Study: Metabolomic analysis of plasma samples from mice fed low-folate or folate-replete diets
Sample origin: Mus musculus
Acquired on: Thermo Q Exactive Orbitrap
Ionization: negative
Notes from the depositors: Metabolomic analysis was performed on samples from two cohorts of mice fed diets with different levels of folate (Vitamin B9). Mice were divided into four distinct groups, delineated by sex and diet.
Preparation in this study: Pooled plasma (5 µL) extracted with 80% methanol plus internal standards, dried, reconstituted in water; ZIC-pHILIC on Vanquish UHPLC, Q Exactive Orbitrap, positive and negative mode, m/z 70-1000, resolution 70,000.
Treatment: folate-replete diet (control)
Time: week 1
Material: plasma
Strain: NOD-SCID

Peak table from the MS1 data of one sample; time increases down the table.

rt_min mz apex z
11.56 545.043 7.0e4 -
11.56 246.062 6.7e4 -
11.56 469.046 6.3e4 -
11.58 303.084 4.2e5 1
11.58 447.064 2.4e5 1
11.58 306.077 1.4e5 -
11.58 554.139 8.0e4 -
11.58 217.072 4.7e4 -
11.58 366.938 4.3e4 -
11.60 285.073 1.6e5 1
11.62 91.022 3.9e5 -
11.62 226.942 1.0e5 -
11.62 857.525 9.0e4 -
11.62 203.057 6.0e4 -
11.64 275.089 3.1e5 1
11.64 198.865 5.4e4 -
11.64 213.985 5.2e4 -
11.66 90.019 1.9e5 -
11.66 367.028 6.1e4 -
11.66 98.398 5.7e4 -
11.66 859.540 5.7e4 -
11.66 339.033 5.5e4 -
11.66 372.119 5.2e4 -
11.68 302.148 4.3e5 1
11.68 887.568 4.0e5 -
11.68 390.042 7.0e4 -
11.70 296.123 9.3e4 -
11.70 176.942 8.6e4 -
11.72 351.058 2.9e5 1
11.74 271.058 4.3e4 -
11.76 118.999 7.5e4 -
11.76 289.068 7.0e4 -
11.76 486.916 4.5e4 -
11.78 87.009 3.0e5 -
11.78 251.987 3.0e5 -
11.78 149.005 1.7e5 -
11.78 149.003 1.5e5 -
11.78 130.999 6.8e4 -
11.78 148.959 4.7e4 -
11.80 408.938 2.0e5 1
11.80 260.125 1.5e5 -
11.80 103.004 7.1e4 -
11.80 407.942 5.5e4 -
11.80 268.955 4.6e4 -
11.80 332.950 3.8e4 -
11.82 329.965 1.7e5 -
11.82 170.991 1.4e5 -
11.82 307.012 1.1e5 -
11.82 268.968 1.0e5 -
11.83 78.959 2.7e5 -
11.83 72.993 5.6e4 -
11.83 321.008 5.5e4 -
11.83 210.984 4.9e4 -
11.83 290.951 4.9e4 -
11.85 149.014 1.4e5 -
11.85 146.046 9.8e4 -
11.85 188.990 4.5e4 -
11.85 190.036 3.8e4 -
11.87 214.940 4.2e4 -
11.89 253.983 4.7e4 -
11.91 96.977 1.5e5 -
11.91 122.968 5.7e4 -
11.91 246.992 5.3e4 -
11.93 140.966 6.6e4 -
11.93 186.000 5.3e4 -
11.93 206.047 4.5e4 -
11.93 199.960 4.2e4 -
11.95 205.036 2.7e5 1
11.95 870.593 2.4e5 -
11.95 221.952 7.6e4 -
11.95 194.940 6.3e4 -
11.95 257.925 4.6e4 -
11.95 396.866 4.0e4 -
11.95 134.973 3.8e4 -
11.97 91.022 4.5e5 -
11.97 151.040 2.4e5 -
11.97 238.109 1.2e5 -
11.97 872.606 1.0e5 -
11.97 187.025 7.8e4 -
11.97 79.957 7.6e4 -
11.97 199.962 6.5e4 -
11.97 224.916 6.0e4 -
11.97 862.560 5.4e4 -
11.99 78.959 2.6e5 -
11.99 894.593 9.9e4 -
11.99 125.025 5.4e4 -
11.99 134.961 5.3e4 -
11.99 197.958 4.0e4 -
12.01 136.008 1.4e5 -
12.01 168.982 1.3e5 -
12.01 200.969 9.2e4 -
12.01 236.024 6.6e4 -
12.01 313.005 6.2e4 -
12.01 858.528 5.3e4 -
12.01 482.940 3.7e4 -
12.03 336.899 1.1e5 1
12.03 112.937 7.3e4 -
12.03 166.975 6.8e4 -
12.03 180.959 6.3e4 -
12.03 162.960 5.5e4 -
12.05 308.073 2.4e5 2
12.05 78.959 2.3e5 -
12.05 305.069 2.2e5 2
12.05 258.921 1.5e5 -
12.05 165.092 8.6e4 -
12.05 205.973 6.6e4 -
12.05 156.944 6.0e4 -
12.05 140.072 5.4e4 -
12.07 76.970 4.3e5 -
12.07 639.138 1.1e5 1
12.07 861.556 8.6e4 -
12.07 655.112 5.5e4 -
12.07 145.099 4.8e4 -
12.07 199.979 4.6e4 -
12.07 280.904 3.8e4 -
12.09 633.131 1.4e5 1
12.09 208.935 1.1e5 -
12.09 763.567 7.6e4 -
12.09 883.539 7.6e4 -
12.09 614.151 6.1e4 -
12.09 895.596 5.8e4 -
12.09 286.912 4.9e4 -
12.09 328.926 4.1e4 -
12.11 292.892 1.3e5 -
12.11 98.398 6.4e4 -
12.11 298.914 5.4e4 -
12.11 406.903 4.2e4 -
12.11 189.041 3.9e4 -
12.13 888.573 1.6e5 1
12.13 282.008 5.2e4 -
12.13 188.940 3.8e4 -
12.15 232.925 2.6e5 -
12.15 310.903 7.8e4 -
12.15 238.128 5.8e4 -
12.15 884.543 4.1e4 -
12.17 288.950 4.0e5 -
12.17 210.973 2.1e5 -
12.17 173.958 1.3e5 -
12.17 366.928 1.1e5 -
12.17 287.954 9.8e4 -
12.17 270.939 8.7e4 -
12.17 340.931 8.6e4 -
12.17 262.954 6.2e4 -
12.17 155.947 6.1e4 -
12.17 276.932 5.9e4 -
12.17 289.950 5.7e4 -
12.17 209.976 4.9e4 -
12.17 233.925 4.0e4 -
12.19 174.955 8.9e4 -
12.19 554.125 7.2e4 1
12.19 210.932 4.7e4 -
12.21 247.058 6.2e4 -
12.21 229.047 4.1e4 -
12.25 348.904 3.2e5 -
12.25 270.926 2.5e5 -
12.25 330.893 1.9e5 -
12.25 216.919 1.3e5 -
12.25 218.945 1.2e5 -
12.25 158.935 9.6e4 -
12.25 356.889 7.9e4 -
12.25 229.003 6.6e4 -
12.25 336.869 5.7e4 -
12.25 214.918 4.6e4 -
12.25 238.902 4.0e4 -
12.27 253.915 1.5e5 -
12.27 254.912 1.4e5 -
12.27 176.934 1.2e5 -
12.27 238.892 1.2e5 -
12.27 449.025 9.2e4 -
12.29 105.936 2.8e5 -
12.29 136.940 2.0e5 1
12.29 216.898 1.3e5 -
12.29 336.848 7.9e4 -
12.29 427.998 4.3e4 -
12.29 241.003 4.0e4 -
12.31 194.869 2.8e5 -
12.31 254.904 7.6e4 -
12.31 195.001 6.6e4 -
12.31 217.909 6.1e4 -
12.31 472.783 5.4e4 -
12.31 156.927 5.3e4 -
12.31 882.559 5.3e4 -
12.33 314.877 1.8e5 -
12.33 175.937 1.3e5 -
12.33 352.833 1.3e5 -
12.33 406.016 1.2e5 -
12.33 436.811 1.0e5 -
12.33 338.855 9.9e4 -
12.33 79.957 9.4e4 -
12.33 198.919 7.8e4 -
12.33 294.887 7.7e4 -
12.33 238.880 7.5e4 -
12.33 396.826 6.4e4 -
12.33 434.827 6.2e4 -
12.33 185.893 5.2e4 -
12.33 358.869 4.4e4 -
12.33 330.852 3.8e4 -
12.35 236.884 5.0e5 -
12.35 195.927 4.8e5 -
12.35 176.917 4.3e5 -
12.35 97.960 3.7e5 -
12.35 254.895 2.5e5 -
12.35 308.049 2.3e5 -
12.35 292.896 1.2e5 -
12.35 276.877 8.2e4 -
12.35 280.891 6.3e4 -
12.35 259.840 6.0e4 -
12.35 576.759 4.9e4 -
12.35 980.526 4.6e4 -
12.35 185.869 4.0e4 -
12.37 232.884 2.4e5 -
12.37 456.809 1.8e5 -
12.37 218.914 5.9e4 -
12.37 178.913 4.7e4 -
12.39 125.900 3.3e5 -
12.39 218.906 3.2e5 -
12.39 434.814 3.2e5 1
12.39 138.971 2.5e5 -
12.39 96.957 2.5e5 -
12.39 96.935 1.4e5 -
12.39 450.790 8.8e4 -
12.39 873.611 5.5e4 -
12.39 96.949 5.4e4 -
12.39 256.891 5.1e4 -
12.39 111.012 4.3e4 -
12.39 167.108 4.3e4 -
12.41 96.970 3.6e5 -
12.41 330.843 1.7e5 -
12.41 848.605 1.5e5 -
12.41 168.082 8.8e4 -
12.41 412.843 8.2e4 -
12.41 155.108 5.4e4 -
12.42 296.974 1.3e5 -
12.42 152.918 5.5e4 -
12.42 873.675 5.4e4 -
12.42 232.875 4.9e4 -
12.42 764.569 4.9e4 -
12.42 279.953 4.8e4 -
12.42 141.092 4.4e4 -
12.42 336.869 3.8e4 -
12.44 288.988 3.8e5 -
12.44 391.033 2.1e5 -
12.44 408.924 1.5e5 -
12.44 312.933 8.8e4 -
12.44 822.582 5.6e4 -
12.46 256.978 2.9e5 -
12.46 310.957 1.4e5 -
12.46 206.946 1.1e5 -
12.46 134.916 8.1e4 -
12.46 125.010 5.6e4 -
12.48 846.594 5.1e5 -
12.48 450.949 3.4e5 -
12.48 126.989 3.4e5 1
12.48 147.030 3.0e5 -
12.48 310.970 2.1e5 -
12.48 332.939 1.3e5 -
12.48 430.906 7.1e4 -
12.48 145.000 4.9e4 -
12.48 260.874 4.5e4 -
12.50 217.017 1.7e5 -
12.50 821.579 1.6e5 -
12.50 214.987 1.3e5 -
12.50 158.935 1.0e5 -
12.50 232.998 9.1e4 -
12.50 169.000 9.0e4 -
12.50 216.919 6.7e4 -
12.50 250.987 6.0e4 -
12.50 216.020 5.4e4 -
12.52 213.002 1.6e5 -
12.52 405.017 1.1e5 -
12.52 213.990 1.0e5 -
12.52 141.005 5.1e4 -
12.52 250.145 4.1e4 -
12.52 144.111 3.9e4 -
12.54 189.125 2.2e5 -
12.54 345.080 8.6e4 -
12.54 426.999 8.4e4 -
12.54 154.999 8.0e4 -
12.54 332.951 7.4e4 -
12.54 234.984 6.7e4 -
12.54 332.961 6.3e4 -
12.54 405.030 6.0e4 -
12.54 191.040 5.8e4 -
12.54 190.994 4.5e4 -
12.54 130.999 4.3e4 -
12.54 235.122 4.0e4 -
12.56 125.900 3.3e5 -
12.56 252.982 1.8e5 1
12.56 205.036 1.5e5 -
12.56 254.968 6.3e4 -
12.56 310.979 5.1e4 -
12.58 847.597 3.1e5 -
12.58 157.015 2.5e5 -
12.58 191.091 1.6e5 -
12.58 189.074 6.0e4 -
12.58 246.978 4.2e4 -
12.60 849.611 6.5e4 -
12.60 170.119 4.4e4 -
12.64 78.959 1.1e5 -
12.64 251.042 5.0e4 -
12.66 125.900 3.4e5 -
12.66 285.155 7.3e4 -
12.66 155.947 5.4e4 -
12.66 199.970 4.4e4 -
12.70 216.982 8.3e4 -
12.70 140.072 4.2e4 -
12.74 305.048 1.0e5 -
12.74 264.952 8.2e4 -
12.78 174.947 1.5e5 -
12.78 239.017 7.2e4 -
12.78 308.058 4.9e4 -
12.82 96.977 1.4e5 -
12.82 117.019 8.3e4 -
12.82 280.903 5.9e4 -
12.86 861.556 3.9e4 -
12.88 221.155 4.9e4 -
12.89 396.866 4.2e4 -
12.91 76.970 4.4e5 -
12.91 159.114 9.1e4 -
12.91 210.932 4.2e4 -
12.93 139.007 1.9e5 -
12.93 258.921 1.7e5 -
12.93 208.935 1.0e5 -
12.93 196.929 4.6e4 -
12.95 294.889 4.0e4 -
12.95 118.952 4.0e4 -
12.97 234.914 5.6e4 -
12.97 116.929 4.7e4 -
12.97 286.913 4.3e4 -
12.97 197.958 4.3e4 -
12.97 252.925 4.0e4 -
12.99 173.958 2.6e5 1
12.99 292.892 2.3e5 -
12.99 336.899 1.5e5 1
12.99 310.903 1.4e5 -
12.99 233.925 9.8e4 -
12.99 234.922 6.6e4 -
12.99 370.870 4.0e4 -
13.01 170.997 1.9e5 -
13.01 155.947 1.1e5 -
13.01 136.950 4.9e4 -
13.01 265.148 4.1e4 -
13.03 306.077 5.8e4 -
13.05 154.063 9.9e4 -
13.05 122.968 8.2e4 -
13.05 140.966 8.1e4 -
13.05 406.903 7.7e4 -
13.05 134.961 6.8e4 -
13.05 154.966 6.2e4 -
13.05 293.891 5.2e4 -
13.07 174.955 1.5e5 -
13.07 194.906 9.1e4 -
13.07 156.944 8.6e4 -
13.07 134.973 5.4e4 -
13.07 257.925 5.0e4 -
13.09 188.940 6.8e4 -
13.09 176.942 5.3e4 -
13.09 220.937 4.8e4 -
13.09 158.944 4.0e4 -
13.11 228.932 6.4e4 -
13.11 236.106 6.3e4 -
13.11 320.896 4.9e4 -
13.13 237.125 3.5e5 -
13.13 294.180 7.1e4 -
13.13 335.903 3.9e4 -
13.17 198.955 1.6e5 -
13.17 156.955 3.9e4 -
13.19 162.960 1.1e5 -
13.19 194.940 8.4e4 -
13.19 298.914 7.0e4 -
13.19 140.978 5.6e4 -
13.21 328.926 5.8e4 -
13.21 224.916 3.9e4 -
13.23 204.914 5.4e4 -
13.23 246.930 4.8e4 -
13.23 222.916 4.0e4 -
13.25 180.958 1.1e5 -
13.25 206.047 5.8e4 -
13.25 358.881 4.6e4 -
13.25 152.971 4.1e4 -
13.27 206.950 4.0e4 -
13.30 293.176 3.4e5 -
13.40 240.871 3.7e4 -
13.42 309.054 5.1e4 -
13.44 386.034 2.1e5 1
13.44 243.082 7.9e4 -
13.44 125.900 5.4e4 -
13.46 389.038 6.2e4 -
13.48 291.056 8.6e4 -
13.48 419.151 4.7e4 -
13.48 269.061 3.9e4 -
13.50 313.186 4.1e5 1
13.50 319.064 1.4e5 1
13.50 269.073 4.7e4 -
13.52 265.057 2.1e5 1
13.52 353.179 8.9e4 -
13.52 371.177 7.7e4 1
13.52 181.060 6.9e4 -
13.52 229.081 5.0e4 -
13.52 433.146 4.9e4 -
